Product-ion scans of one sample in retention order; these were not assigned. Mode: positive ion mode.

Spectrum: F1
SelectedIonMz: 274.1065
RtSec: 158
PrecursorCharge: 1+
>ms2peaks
98.975 = 9
201.016 = 14
203.032 = 100
214.084 = 9
231.064 = 3
274.106 = 11

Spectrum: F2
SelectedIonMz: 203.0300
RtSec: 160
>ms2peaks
142.159 = 92
143.162 = 16
159.022 = 30
159.043 = 17
159.990 = 27
161.968 = 33
162.006 = 100
180.016 = 41
201.017 = 53
203.032 = 99

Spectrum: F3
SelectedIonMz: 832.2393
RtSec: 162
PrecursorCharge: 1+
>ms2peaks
149.045 = 27
221.084 = 35
225.043 = 21
239.094 = 21
281.051 = 26
285.010 = 20
299.062 = 33
341.019 = 12
355.069 = 100
359.027 = 19

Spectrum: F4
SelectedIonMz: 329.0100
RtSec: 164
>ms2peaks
98.984 = 100
174.992 = 21
176.989 = 11
195.036 = 4
252.997 = 4

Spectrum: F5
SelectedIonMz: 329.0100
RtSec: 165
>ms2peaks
174.959 = 12
177.067 = 6
250.953 = 62
252.977 = 100
269.183 = 4
283.195 = 6
284.141 = 17
285.131 = 4
311.225 = 23
312.238 = 7

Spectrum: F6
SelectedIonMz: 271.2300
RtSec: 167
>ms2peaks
197.048 = 22
211.110 = 18
225.136 = 31
226.175 = 14
227.247 = 15
229.096 = 7
239.056 = 25
239.983 = 7
253.132 = 100
254.143 = 26

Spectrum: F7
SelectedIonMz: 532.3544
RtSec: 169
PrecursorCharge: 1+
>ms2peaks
319.109 = 4
375.172 = 100
431.235 = 80
487.298 = 28
532.355 = 5

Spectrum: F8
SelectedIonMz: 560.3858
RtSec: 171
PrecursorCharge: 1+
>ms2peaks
403.245 = 43
417.282 = 13
461.457 = 10
479.419 = 38
487.456 = 13
497.329 = 66
515.340 = 100
516.525 = 12
542.288 = 59
543.372 = 32

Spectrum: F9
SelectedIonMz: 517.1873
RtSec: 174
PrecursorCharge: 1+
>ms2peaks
392.411 = 50
436.319 = 12
454.365 = 23
457.258 = 31
461.099 = 100
471.315 = 23
472.260 = 71
499.216 = 57
500.261 = 20
502.116 = 8

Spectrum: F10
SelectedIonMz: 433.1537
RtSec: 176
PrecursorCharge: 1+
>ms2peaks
215.118 = 12
223.025 = 9
244.965 = 13
271.191 = 4
279.099 = 30
321.014 = 34
335.182 = 17
377.098 = 100
377.699 = 6
415.287 = 4

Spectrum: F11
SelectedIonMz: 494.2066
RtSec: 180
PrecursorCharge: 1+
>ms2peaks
184.129 = 9
413.304 = 6
420.274 = 6
431.242 = 15
438.188 = 7
449.266 = 100
458.212 = 10
459.321 = 10
476.283 = 80
477.277 = 20

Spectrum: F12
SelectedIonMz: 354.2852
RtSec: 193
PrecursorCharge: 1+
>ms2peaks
103.055 = 100
175.025 = 74
309.214 = 3
336.411 = 9
337.195 = 28

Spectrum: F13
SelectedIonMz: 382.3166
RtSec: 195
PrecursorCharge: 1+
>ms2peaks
103.052 = 100
175.037 = 57
322.191 = 3
337.249 = 23
338.248 = 6
346.270 = 3
347.303 = 6
350.212 = 2
364.285 = 29
365.311 = 14

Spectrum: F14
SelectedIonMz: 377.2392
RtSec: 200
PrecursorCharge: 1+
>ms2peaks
116.016 = 7
187.070 = 25
245.149 = 3
281.163 = 2
313.169 = 23
314.146 = 2
345.216 = 53
346.231 = 3
360.220 = 6
377.244 = 100

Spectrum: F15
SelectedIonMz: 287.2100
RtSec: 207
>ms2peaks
97.005 = 1
111.089 = 1
116.071 = 1
155.118 = 9
177.067 = 27
205.048 = 15
225.014 = 1
227.030 = 5
255.181 = 13
287.208 = 100

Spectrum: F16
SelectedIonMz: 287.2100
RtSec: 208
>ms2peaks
176.964 = 79
204.997 = 70
224.977 = 6
226.936 = 100
243.007 = 19
243.970 = 5
245.093 = 6
255.161 = 52
269.150 = 17
270.105 = 10

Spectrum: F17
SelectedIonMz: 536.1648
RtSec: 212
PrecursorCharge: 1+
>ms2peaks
149.045 = 60
167.055 = 13
221.084 = 13
223.063 = 12
281.051 = 81
299.062 = 100
341.018 = 11
344.976 = 23
359.028 = 16
415.036 = 49

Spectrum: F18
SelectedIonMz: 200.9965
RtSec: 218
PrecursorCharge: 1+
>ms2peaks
100.957 = 9
115.980 = 8
118.967 = 17
133.991 = 8
142.004 = 22
157.027 = 37
159.006 = 16
159.970 = 100
160.014 = 11
177.981 = 29

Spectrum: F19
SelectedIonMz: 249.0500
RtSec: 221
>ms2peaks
159.023 = 12
161.002 = 4
161.038 = 3
173.013 = 3
187.018 = 4
189.033 = 4
203.012 = 22
205.028 = 100
206.030 = 3
207.064 = 2

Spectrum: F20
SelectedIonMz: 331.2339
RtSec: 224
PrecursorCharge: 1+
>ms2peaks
185.106 = 100
187.088 = 9
199.105 = 20
256.138 = 12

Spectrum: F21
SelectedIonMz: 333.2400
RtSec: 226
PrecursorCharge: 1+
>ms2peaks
185.073 = 76
186.049 = 100
187.055 = 74
188.054 = 8
199.045 = 7
200.082 = 15
201.058 = 8
256.156 = 7
257.147 = 18
258.129 = 16

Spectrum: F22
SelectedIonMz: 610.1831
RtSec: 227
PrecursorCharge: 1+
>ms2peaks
149.045 = 45
221.084 = 63
239.095 = 25
266.999 = 15
281.051 = 36
285.010 = 97
299.062 = 47
344.976 = 17
355.070 = 100
400.985 = 26

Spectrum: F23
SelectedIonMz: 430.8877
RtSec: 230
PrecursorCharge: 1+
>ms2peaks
208.943 = 11
318.940 = 43
320.915 = 100
341.096 = 8
342.079 = 12
343.040 = 23
385.307 = 16
386.207 = 7
413.239 = 14
414.264 = 5

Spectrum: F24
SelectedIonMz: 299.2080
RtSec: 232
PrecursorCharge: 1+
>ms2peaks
155.067 = 10
184.147 = 4
185.039 = 3
198.089 = 100
210.151 = 3
254.251 = 3
256.112 = 14
257.841 = 3
267.156 = 8
281.207 = 10

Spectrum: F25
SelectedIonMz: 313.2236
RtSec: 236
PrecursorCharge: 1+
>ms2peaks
169.106 = 19
171.088 = 29
199.107 = 17
201.099 = 100
205.003 = 7
238.180 = 8
268.292 = 6
281.209 = 10
285.156 = 7
295.230 = 5

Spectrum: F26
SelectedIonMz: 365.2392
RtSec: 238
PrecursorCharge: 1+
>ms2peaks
98.060 = 2
116.071 = 5
156.138 = 3
174.149 = 46
224.103 = 11
232.190 = 3
256.129 = 100
288.155 = 16

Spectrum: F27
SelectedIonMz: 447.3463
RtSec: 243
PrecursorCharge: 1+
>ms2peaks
85.071 = 14
141.074 = 64
148.934 = 9
243.178 = 6
289.135 = 100
307.229 = 26
402.137 = 7
415.350 = 5
429.435 = 8
431.105 = 50

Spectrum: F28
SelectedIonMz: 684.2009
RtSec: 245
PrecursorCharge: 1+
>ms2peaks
149.045 = 30
221.084 = 35
225.043 = 31
239.095 = 15
285.010 = 22
299.062 = 17
341.018 = 69
355.070 = 57
359.028 = 100
429.088 = 36

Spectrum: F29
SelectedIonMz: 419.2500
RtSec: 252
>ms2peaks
127.002 = 15
199.046 = 100
275.063 = 19
293.099 = 10
319.172 = 2
320.113 = 11
387.115 = 3
389.228 = 29
401.181 = 63
402.157 = 3

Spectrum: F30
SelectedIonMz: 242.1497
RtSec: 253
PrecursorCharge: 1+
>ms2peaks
84.112 = 86
127.065 = 35
130.057 = 32
141.084 = 71
153.133 = 100
157.071 = 57
199.236 = 29
210.105 = 94
224.213 = 74
225.283 = 71

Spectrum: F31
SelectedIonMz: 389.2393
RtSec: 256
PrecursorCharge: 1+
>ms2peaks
185.094 = 11
199.129 = 17
200.136 = 14
243.108 = 18
244.117 = 10
288.199 = 66
289.200 = 100
314.205 = 6
315.176 = 9
358.259 = 8

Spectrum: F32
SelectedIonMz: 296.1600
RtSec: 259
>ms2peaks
226.152 = 6
236.236 = 4
240.181 = 6
247.259 = 4
251.258 = 100
254.197 = 8
255.030 = 4
264.204 = 6
278.099 = 49
279.190 = 23

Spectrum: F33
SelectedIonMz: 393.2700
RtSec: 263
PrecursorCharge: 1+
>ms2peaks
114.155 = 12
149.027 = 20
150.991 = 20
154.945 = 32
280.197 = 18
281.188 = 46
320.150 = 18
348.264 = 28
375.294 = 100
376.275 = 12

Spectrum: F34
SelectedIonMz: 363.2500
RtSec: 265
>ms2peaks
99.096 = 39
148.968 = 24
247.050 = 100
265.024 = 17
300.144 = 6
319.305 = 7
327.159 = 8
331.314 = 18
345.234 = 35
346.225 = 8

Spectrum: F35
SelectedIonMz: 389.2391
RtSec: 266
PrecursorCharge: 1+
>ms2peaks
116.033 = 2
185.075 = 6
199.079 = 20
243.083 = 10
245.113 = 2
288.138 = 100
288.765 = 4
300.180 = 2
314.229 = 8
357.219 = 7

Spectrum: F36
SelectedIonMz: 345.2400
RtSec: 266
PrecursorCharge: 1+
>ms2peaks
116.071 = 94
117.074 = 56
118.075 = 27
159.112 = 4
199.144 = 8
200.147 = 12
201.160 = 74
202.163 = 96
203.165 = 100
345.241 = 51

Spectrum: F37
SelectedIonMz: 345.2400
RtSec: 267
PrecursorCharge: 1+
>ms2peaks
116.054 = 3
199.123 = 7
200.118 = 11
201.139 = 78
202.144 = 100
203.152 = 93
270.162 = 2

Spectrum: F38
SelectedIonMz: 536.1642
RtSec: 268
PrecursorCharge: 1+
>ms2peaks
149.045 = 57
167.055 = 12
221.084 = 14
223.063 = 11
281.051 = 81
299.062 = 100
341.017 = 11
344.976 = 24
359.028 = 17
415.036 = 45

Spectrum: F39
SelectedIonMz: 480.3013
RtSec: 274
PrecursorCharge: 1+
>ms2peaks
116.070 = 4
152.035 = 2
193.917 = 2
213.123 = 17
240.187 = 2
295.176 = 40
327.201 = 3
343.227 = 2
371.192 = 100
403.218 = 8

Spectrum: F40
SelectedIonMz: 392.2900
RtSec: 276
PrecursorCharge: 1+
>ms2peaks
113.075 = 46
149.023 = 100
149.990 = 50
166.994 = 30
262.173 = 36
279.148 = 53
280.153 = 94
289.276 = 31
291.275 = 60
374.264 = 29

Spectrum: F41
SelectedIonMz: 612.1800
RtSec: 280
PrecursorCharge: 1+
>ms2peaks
149.045 = 33
221.084 = 38
285.009 = 39
287.006 = 29
299.062 = 17
301.059 = 18
355.070 = 64
356.070 = 37
357.067 = 100
402.984 = 16

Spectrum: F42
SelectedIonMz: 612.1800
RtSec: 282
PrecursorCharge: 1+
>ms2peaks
221.151 = 8
281.016 = 7
355.031 = 57
356.050 = 31
357.010 = 100
371.115 = 5
427.375 = 5
579.140 = 5
594.320 = 10
595.177 = 10

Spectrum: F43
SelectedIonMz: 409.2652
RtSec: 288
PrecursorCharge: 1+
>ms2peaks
128.051 = 7
205.070 = 23
332.101 = 100
332.719 = 5
363.366 = 5
364.230 = 4
373.373 = 6
377.258 = 4
391.289 = 27
392.446 = 7

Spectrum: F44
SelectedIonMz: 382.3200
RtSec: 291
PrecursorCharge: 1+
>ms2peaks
103.080 = 100
175.117 = 46
309.052 = 18
319.293 = 27
324.143 = 9
337.236 = 75
350.264 = 22
354.389 = 7
364.291 = 92
365.327 = 24

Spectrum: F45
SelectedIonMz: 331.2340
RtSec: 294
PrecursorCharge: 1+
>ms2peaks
185.074 = 100
185.774 = 7
187.162 = 9
199.125 = 22
252.987 = 3
256.196 = 13

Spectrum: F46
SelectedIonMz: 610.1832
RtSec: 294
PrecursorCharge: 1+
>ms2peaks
149.045 = 18
221.084 = 28
239.095 = 14
281.051 = 14
285.010 = 29
299.062 = 17
355.070 = 100
400.984 = 10
415.037 = 8
418.994 = 7

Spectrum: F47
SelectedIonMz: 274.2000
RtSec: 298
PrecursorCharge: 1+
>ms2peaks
128.046 = 12
147.086 = 16
173.137 = 82
202.993 = 100
211.148 = 8
229.211 = 52
231.130 = 12
242.181 = 16
256.201 = 10
257.241 = 36

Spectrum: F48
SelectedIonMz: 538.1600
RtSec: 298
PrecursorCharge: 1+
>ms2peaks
149.045 = 89
151.042 = 22
281.051 = 68
282.052 = 29
283.048 = 82
299.062 = 83
300.062 = 33
301.059 = 100
346.975 = 34
417.035 = 77

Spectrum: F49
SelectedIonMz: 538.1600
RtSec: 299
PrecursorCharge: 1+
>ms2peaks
281.016 = 9
282.176 = 5
283.118 = 10
475.393 = 2
504.307 = 3
505.147 = 38
520.448 = 9
521.180 = 100
522.126 = 2

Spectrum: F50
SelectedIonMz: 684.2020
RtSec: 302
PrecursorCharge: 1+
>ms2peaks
149.045 = 30
221.084 = 39
225.043 = 32
239.094 = 16
285.010 = 20
299.061 = 13
341.018 = 68
355.070 = 56
359.029 = 100
429.088 = 35

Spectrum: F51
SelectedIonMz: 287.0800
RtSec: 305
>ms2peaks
177.126 = 100
187.088 = 5
205.145 = 5
224.760 = 5
227.101 = 15
241.972 = 13
251.254 = 5
255.210 = 9
269.226 = 43
270.187 = 24

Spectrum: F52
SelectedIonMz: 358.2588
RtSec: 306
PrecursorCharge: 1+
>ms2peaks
85.005 = 23
137.088 = 41
155.045 = 100
161.077 = 19
179.169 = 18
295.229 = 46
299.146 = 76
313.154 = 84
340.241 = 25
341.191 = 26

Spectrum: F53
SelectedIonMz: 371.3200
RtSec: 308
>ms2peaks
129.016 = 18
146.994 = 22
195.050 = 3
241.241 = 21
259.179 = 100
326.194 = 8
329.066 = 11
335.285 = 3
353.221 = 10
355.081 = 32

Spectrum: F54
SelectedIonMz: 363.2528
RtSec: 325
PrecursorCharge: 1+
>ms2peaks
99.110 = 38
149.126 = 18
199.127 = 4
247.065 = 100
265.227 = 14
303.297 = 7
318.199 = 12
327.364 = 10
331.388 = 5
345.334 = 26

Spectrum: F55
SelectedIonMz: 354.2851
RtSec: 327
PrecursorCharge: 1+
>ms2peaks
103.023 = 100
175.015 = 72
267.027 = 7
291.210 = 5
309.239 = 10
312.982 = 2
336.193 = 15
337.184 = 43

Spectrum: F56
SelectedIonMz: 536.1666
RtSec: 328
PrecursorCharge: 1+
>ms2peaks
149.045 = 57
167.055 = 12
221.084 = 12
223.063 = 12
281.051 = 84
299.062 = 100
341.018 = 9
344.976 = 24
359.029 = 15
415.037 = 48

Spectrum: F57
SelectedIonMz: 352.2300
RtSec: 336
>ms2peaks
97.031 = 4
99.084 = 3
101.138 = 4
113.117 = 5
231.220 = 3
278.237 = 3
289.099 = 18
307.169 = 100
334.227 = 22
335.250 = 9

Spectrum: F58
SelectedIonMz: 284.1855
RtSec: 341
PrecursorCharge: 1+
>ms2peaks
152.165 = 4
163.020 = 4
166.210 = 4
200.201 = 7
223.040 = 5
225.172 = 5
239.100 = 100
243.007 = 4
266.285 = 27
267.221 = 14

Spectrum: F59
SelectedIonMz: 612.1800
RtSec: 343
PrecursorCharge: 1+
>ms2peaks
149.045 = 77
221.084 = 72
281.051 = 43
285.009 = 98
287.006 = 69
299.061 = 38
301.059 = 34
355.070 = 70
357.067 = 100
402.982 = 50

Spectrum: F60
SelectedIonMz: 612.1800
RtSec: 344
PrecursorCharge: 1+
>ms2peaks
221.079 = 6
283.006 = 7
355.039 = 58
356.001 = 35
357.014 = 100
357.663 = 8
427.321 = 8
549.424 = 8
579.177 = 10
594.287 = 10

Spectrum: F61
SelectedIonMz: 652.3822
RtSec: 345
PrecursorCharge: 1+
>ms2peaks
341.316 = 3
465.417 = 3
467.336 = 100
522.484 = 2
536.427 = 3
571.395 = 3
607.166 = 10
617.377 = 3
634.367 = 93
635.618 = 8

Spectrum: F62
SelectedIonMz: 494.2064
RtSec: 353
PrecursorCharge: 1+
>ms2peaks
113.095 = 7
127.066 = 8
364.271 = 9
373.196 = 8
413.374 = 10
431.276 = 35
449.174 = 100
462.363 = 6
476.320 = 28
477.219 = 7

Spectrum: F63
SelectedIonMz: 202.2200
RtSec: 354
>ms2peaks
142.123 = 100
142.956 = 10
146.185 = 5
160.038 = 11
161.007 = 59
162.041 = 17
170.145 = 7
179.016 = 5
184.194 = 36
185.072 = 44

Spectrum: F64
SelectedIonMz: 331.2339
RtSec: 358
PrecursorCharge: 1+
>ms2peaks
185.088 = 100
185.930 = 4
187.099 = 11
199.098 = 20
253.011 = 7
254.969 = 3
256.188 = 11
271.219 = 4
313.242 = 5

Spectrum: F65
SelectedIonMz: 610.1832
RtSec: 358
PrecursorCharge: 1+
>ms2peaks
149.045 = 17
221.084 = 28
239.095 = 14
281.051 = 17
285.010 = 28
299.062 = 21
355.070 = 100
400.985 = 12
415.037 = 9
425.326 = 10

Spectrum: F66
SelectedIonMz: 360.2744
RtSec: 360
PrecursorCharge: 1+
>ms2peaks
85.037 = 37
145.022 = 46
163.113 = 12
181.201 = 19
199.207 = 14
283.245 = 59
297.247 = 16
301.207 = 100
315.173 = 27
343.270 = 8

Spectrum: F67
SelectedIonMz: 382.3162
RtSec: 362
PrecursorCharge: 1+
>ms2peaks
103.071 = 100
175.062 = 35
301.211 = 6
319.299 = 12
324.257 = 6
337.310 = 31
346.316 = 7
350.368 = 5
364.271 = 32
365.250 = 13

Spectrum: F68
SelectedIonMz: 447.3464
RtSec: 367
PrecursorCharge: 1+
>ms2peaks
85.120 = 19
99.077 = 14
141.020 = 73
149.049 = 8
289.130 = 100
307.113 = 35
384.269 = 13
402.162 = 14
429.389 = 21
431.057 = 82

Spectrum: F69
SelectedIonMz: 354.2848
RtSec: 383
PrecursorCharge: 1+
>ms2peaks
103.040 = 100
175.051 = 64
255.065 = 3
267.060 = 4
291.181 = 3
309.257 = 8
336.175 = 11
337.176 = 35

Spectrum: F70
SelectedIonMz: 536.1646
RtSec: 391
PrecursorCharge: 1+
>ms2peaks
149.045 = 61
167.055 = 11
221.084 = 13
223.063 = 11
281.051 = 82
299.062 = 100
341.018 = 11
344.976 = 23
359.028 = 17
415.036 = 47

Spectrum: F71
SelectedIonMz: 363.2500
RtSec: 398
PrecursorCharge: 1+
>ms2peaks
148.985 = 20
247.035 = 100
265.111 = 21
303.199 = 4
305.149 = 4
317.182 = 4
318.159 = 7
319.028 = 3
345.234 = 27
346.113 = 13

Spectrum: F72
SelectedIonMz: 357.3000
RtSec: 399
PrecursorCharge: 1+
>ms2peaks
114.969 = 34
132.974 = 27
226.989 = 19
245.161 = 100
294.260 = 18
297.083 = 10
312.211 = 19
315.770 = 21
339.336 = 35
340.272 = 12

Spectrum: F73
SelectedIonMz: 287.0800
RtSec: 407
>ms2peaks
177.106 = 100
177.865 = 5
205.131 = 7
225.100 = 8
226.919 = 10
231.134 = 4
242.202 = 15
242.975 = 4
269.201 = 31
270.203 = 22

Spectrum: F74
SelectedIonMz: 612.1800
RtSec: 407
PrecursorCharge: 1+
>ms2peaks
149.045 = 19
221.084 = 36
239.095 = 14
285.009 = 28
287.007 = 19
299.062 = 15
355.069 = 58
356.071 = 34
357.068 = 100
402.983 = 12

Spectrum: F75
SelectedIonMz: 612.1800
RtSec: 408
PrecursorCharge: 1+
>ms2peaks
281.032 = 6
355.067 = 56
356.052 = 36
357.031 = 100
373.017 = 11
549.330 = 6
567.446 = 6
579.193 = 13
594.559 = 10
595.297 = 8

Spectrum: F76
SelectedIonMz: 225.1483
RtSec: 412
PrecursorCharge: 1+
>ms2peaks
105.017 = 7
141.153 = 13
151.091 = 11
179.205 = 34
180.034 = 8
189.153 = 22
193.138 = 8
197.141 = 19
207.085 = 100
208.063 = 11

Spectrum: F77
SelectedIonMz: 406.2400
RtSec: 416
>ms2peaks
187.156 = 18
276.148 = 49
303.330 = 14
325.132 = 32
343.214 = 100
348.352 = 23
360.183 = 15
361.221 = 59
388.236 = 75
389.025 = 16

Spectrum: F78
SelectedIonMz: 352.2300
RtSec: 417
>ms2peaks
99.043 = 13
111.084 = 14
113.120 = 19
115.091 = 12
255.180 = 14
278.152 = 16
289.273 = 97
307.209 = 81
334.217 = 100
335.222 = 44

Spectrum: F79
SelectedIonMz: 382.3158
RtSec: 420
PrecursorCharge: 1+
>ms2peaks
103.040 = 100
175.084 = 66
319.295 = 21
322.747 = 4
337.236 = 52
339.107 = 5
346.185 = 6
347.370 = 7
364.284 = 44
365.279 = 21

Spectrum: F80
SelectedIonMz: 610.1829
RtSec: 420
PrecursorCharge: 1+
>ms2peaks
149.045 = 15
221.084 = 28
239.095 = 12
281.051 = 12
285.010 = 29
299.062 = 19
355.070 = 100
400.985 = 11
415.037 = 10
425.326 = 8

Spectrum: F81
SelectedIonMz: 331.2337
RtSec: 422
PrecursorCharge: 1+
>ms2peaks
177.015 = 3
185.085 = 100
187.198 = 8
199.113 = 21
252.936 = 16
254.942 = 8
256.195 = 12
271.182 = 6
286.201 = 6
313.191 = 6

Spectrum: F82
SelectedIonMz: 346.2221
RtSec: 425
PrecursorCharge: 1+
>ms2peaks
112.995 = 39
141.056 = 5
216.158 = 8
243.096 = 5
283.105 = 22
301.127 = 100
302.136 = 4
302.984 = 5
328.211 = 19
329.176 = 15

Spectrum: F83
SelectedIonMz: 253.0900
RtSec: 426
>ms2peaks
123.086 = 6
165.138 = 5
193.088 = 17
195.099 = 18
197.210 = 10
207.213 = 13
209.115 = 8
211.040 = 39
217.207 = 32
235.208 = 100

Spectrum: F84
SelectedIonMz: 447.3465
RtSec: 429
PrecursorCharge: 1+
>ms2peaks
99.046 = 15
141.118 = 58
149.111 = 4
289.044 = 100
307.271 = 29
401.322 = 5
402.291 = 31
429.293 = 19
431.206 = 67
432.069 = 6

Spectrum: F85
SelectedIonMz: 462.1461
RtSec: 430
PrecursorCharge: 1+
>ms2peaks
381.179 = 3
399.297 = 11
417.283 = 10
444.358 = 12
445.090 = 100

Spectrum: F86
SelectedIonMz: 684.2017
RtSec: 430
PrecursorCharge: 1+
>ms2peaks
149.045 = 30
221.084 = 36
225.043 = 27
239.095 = 18
285.009 = 19
299.061 = 14
341.018 = 67
355.070 = 53
359.028 = 100
429.088 = 37

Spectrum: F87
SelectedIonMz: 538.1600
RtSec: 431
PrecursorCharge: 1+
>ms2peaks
149.045 = 94
151.042 = 28
281.051 = 69
282.052 = 31
283.049 = 75
299.062 = 86
300.062 = 40
301.059 = 100
346.974 = 35
417.035 = 89

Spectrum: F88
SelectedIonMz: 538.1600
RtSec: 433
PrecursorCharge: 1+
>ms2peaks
281.052 = 10
282.094 = 4
283.008 = 9
493.254 = 7
505.131 = 36
520.457 = 14
521.172 = 100

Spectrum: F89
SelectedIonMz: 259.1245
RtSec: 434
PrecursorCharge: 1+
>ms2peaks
161.156 = 21
173.113 = 20
200.985 = 16
203.119 = 32
213.204 = 25
217.174 = 46
218.010 = 62
227.251 = 33
241.198 = 100
242.129 = 42

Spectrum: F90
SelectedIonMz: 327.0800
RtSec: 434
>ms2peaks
98.984 = 29
174.992 = 11
233.037 = 1
251.000 = 2
327.078 = 100

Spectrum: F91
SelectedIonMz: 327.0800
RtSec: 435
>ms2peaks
174.961 = 10
250.942 = 100
269.145 = 5
281.215 = 3
282.135 = 2
283.098 = 2
285.221 = 3
291.213 = 3
309.258 = 18
310.223 = 3

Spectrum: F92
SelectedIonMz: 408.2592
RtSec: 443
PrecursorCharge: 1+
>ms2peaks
99.090 = 16
123.074 = 13
345.271 = 43
349.275 = 18
352.933 = 14
363.203 = 100
372.258 = 11
373.379 = 16
390.369 = 70
391.329 = 16

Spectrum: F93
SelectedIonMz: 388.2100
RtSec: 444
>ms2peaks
162.961 = 27
166.039 = 4
225.169 = 4
285.129 = 6
307.230 = 8
325.232 = 42
328.289 = 6
343.158 = 100
370.171 = 13
371.270 = 17

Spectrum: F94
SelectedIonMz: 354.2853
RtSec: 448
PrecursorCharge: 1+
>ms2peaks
103.032 = 100
175.072 = 78
255.216 = 4
267.063 = 4
291.154 = 2
309.240 = 11
336.176 = 14
337.237 = 39

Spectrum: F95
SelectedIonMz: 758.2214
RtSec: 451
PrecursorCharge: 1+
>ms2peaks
149.045 = 100
184.073 = 43
221.084 = 60
225.042 = 49
281.051 = 75
285.009 = 28
299.061 = 97
341.018 = 50
344.976 = 37
359.028 = 85

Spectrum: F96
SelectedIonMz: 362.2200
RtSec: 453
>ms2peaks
232.194 = 32
267.192 = 18
270.292 = 17
281.204 = 22
299.140 = 75
302.148 = 20
304.026 = 21
317.253 = 100
344.265 = 90
345.217 = 56

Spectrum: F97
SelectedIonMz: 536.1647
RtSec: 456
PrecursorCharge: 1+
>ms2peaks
149.045 = 58
167.055 = 12
221.084 = 12
223.063 = 10
281.051 = 84
299.062 = 100
341.018 = 9
344.976 = 22
359.028 = 15
415.036 = 47

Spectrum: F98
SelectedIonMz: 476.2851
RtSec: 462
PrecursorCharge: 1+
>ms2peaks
113.017 = 45
301.104 = 52
346.202 = 11
359.247 = 15
395.302 = 9
413.260 = 33
416.467 = 10
431.093 = 100
458.292 = 44
459.148 = 39

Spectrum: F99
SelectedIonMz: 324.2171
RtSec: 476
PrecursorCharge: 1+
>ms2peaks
249.184 = 2
261.227 = 3
266.227 = 4
278.254 = 2
279.176 = 100
279.901 = 6
282.051 = 3
283.022 = 5
306.254 = 21
307.302 = 11

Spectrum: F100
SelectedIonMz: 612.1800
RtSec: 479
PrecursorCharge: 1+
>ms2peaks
355.104 = 61
356.134 = 36
357.060 = 100
357.992 = 4
549.304 = 5
556.234 = 11
567.370 = 22
579.210 = 12
594.242 = 8
595.238 = 7

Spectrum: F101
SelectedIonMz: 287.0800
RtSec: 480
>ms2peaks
137.092 = 7
176.982 = 100
217.098 = 7
227.097 = 6
231.179 = 7
242.140 = 16
245.204 = 5
259.313 = 5
269.131 = 45
270.179 = 16

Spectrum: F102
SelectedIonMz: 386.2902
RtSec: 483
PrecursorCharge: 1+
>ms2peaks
85.088 = 23
145.055 = 22
165.193 = 16
207.142 = 20
309.231 = 24
323.231 = 48
327.181 = 57
341.229 = 100
368.230 = 32
369.280 = 26

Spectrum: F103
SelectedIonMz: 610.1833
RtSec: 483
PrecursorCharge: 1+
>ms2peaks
149.045 = 15
221.084 = 30
239.095 = 12
281.051 = 17
285.010 = 32
299.062 = 20
355.070 = 100
400.984 = 12
415.036 = 11
425.325 = 8

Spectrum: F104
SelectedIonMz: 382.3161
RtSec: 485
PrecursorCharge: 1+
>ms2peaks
103.053 = 100
175.047 = 58
319.333 = 8
337.179 = 34
338.334 = 5
340.793 = 3
346.420 = 4
347.226 = 4
364.239 = 19
365.309 = 8

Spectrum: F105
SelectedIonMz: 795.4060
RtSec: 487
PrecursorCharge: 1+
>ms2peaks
185.128 = 13
187.051 = 10
331.167 = 100
332.123 = 5
609.264 = 30
610.340 = 2
663.333 = 8
777.653 = 2

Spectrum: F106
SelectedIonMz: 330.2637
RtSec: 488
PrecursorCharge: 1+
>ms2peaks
174.912 = 5
185.045 = 100
187.166 = 10
199.093 = 20
252.994 = 21
254.950 = 8
256.138 = 13
271.239 = 10
313.213 = 8
314.070 = 5

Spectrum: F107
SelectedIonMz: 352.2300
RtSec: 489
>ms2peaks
97.069 = 14
99.104 = 11
101.080 = 14
113.041 = 28
131.056 = 15
222.193 = 11
289.109 = 88
307.146 = 51
334.122 = 100
335.147 = 45

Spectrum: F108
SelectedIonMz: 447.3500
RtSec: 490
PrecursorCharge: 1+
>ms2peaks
259.013 = 4
335.044 = 10
391.107 = 100

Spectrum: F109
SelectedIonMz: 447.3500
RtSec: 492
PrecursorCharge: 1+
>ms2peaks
141.066 = 11
289.024 = 14
307.250 = 4
391.092 = 100
392.095 = 8
402.243 = 2
429.339 = 2
431.104 = 10

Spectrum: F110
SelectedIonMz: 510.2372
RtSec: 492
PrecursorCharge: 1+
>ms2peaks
184.073 = 5
331.130 = 45
369.183 = 7
377.091 = 20
387.193 = 70
409.118 = 18
433.154 = 100
447.169 = 3
465.180 = 68

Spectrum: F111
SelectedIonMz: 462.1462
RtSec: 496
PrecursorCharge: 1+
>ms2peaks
381.324 = 3
387.255 = 2
388.239 = 2
399.291 = 7
407.196 = 4
416.094 = 3
417.272 = 13
444.377 = 12
445.110 = 100
445.931 = 2

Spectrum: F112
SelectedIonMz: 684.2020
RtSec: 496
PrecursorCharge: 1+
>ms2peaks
149.045 = 44
221.084 = 36
225.043 = 42
239.094 = 20
281.051 = 17
285.010 = 40
299.062 = 19
341.018 = 61
355.069 = 30
359.029 = 100

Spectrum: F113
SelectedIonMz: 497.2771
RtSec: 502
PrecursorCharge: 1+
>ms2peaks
111.012 = 100
401.340 = 15
419.249 = 22
441.100 = 44
452.035 = 28
465.159 = 20
467.228 = 13
478.689 = 11
479.378 = 32
480.570 = 12

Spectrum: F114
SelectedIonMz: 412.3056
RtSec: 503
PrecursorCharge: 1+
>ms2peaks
85.045 = 21
144.977 = 31
191.181 = 97
209.161 = 43
215.234 = 23
335.339 = 22
353.298 = 38
367.346 = 100
394.215 = 44
395.343 = 41

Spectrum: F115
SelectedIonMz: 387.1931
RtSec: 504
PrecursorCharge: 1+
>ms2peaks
175.015 = 14
176.019 = 6
231.078 = 4
232.081 = 5
275.068 = 5
276.071 = 7
331.130 = 29
332.134 = 100

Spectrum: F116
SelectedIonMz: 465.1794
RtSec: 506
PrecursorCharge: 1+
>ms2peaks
117.010 = 7
175.016 = 5
321.030 = 8
331.131 = 100
369.183 = 11
377.092 = 37
387.194 = 32
409.111 = 8
433.154 = 68
465.184 = 7

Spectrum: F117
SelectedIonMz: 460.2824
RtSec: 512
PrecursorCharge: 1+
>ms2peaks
281.328 = 4
369.142 = 4
379.302 = 10
387.217 = 13
397.230 = 35
400.333 = 7
404.157 = 4
415.181 = 100
442.322 = 18
443.250 = 14

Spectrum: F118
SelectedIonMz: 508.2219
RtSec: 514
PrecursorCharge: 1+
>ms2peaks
122.050 = 12
307.251 = 5
421.327 = 15
427.272 = 9
445.267 = 10
450.163 = 4
463.128 = 100
463.925 = 3
489.655 = 6
490.338 = 13

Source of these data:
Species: Mus musculus
Acquired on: LTQ Orbitrap Velos
Method: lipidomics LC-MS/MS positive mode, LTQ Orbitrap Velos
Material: lung
Time: 1 days
Dataset: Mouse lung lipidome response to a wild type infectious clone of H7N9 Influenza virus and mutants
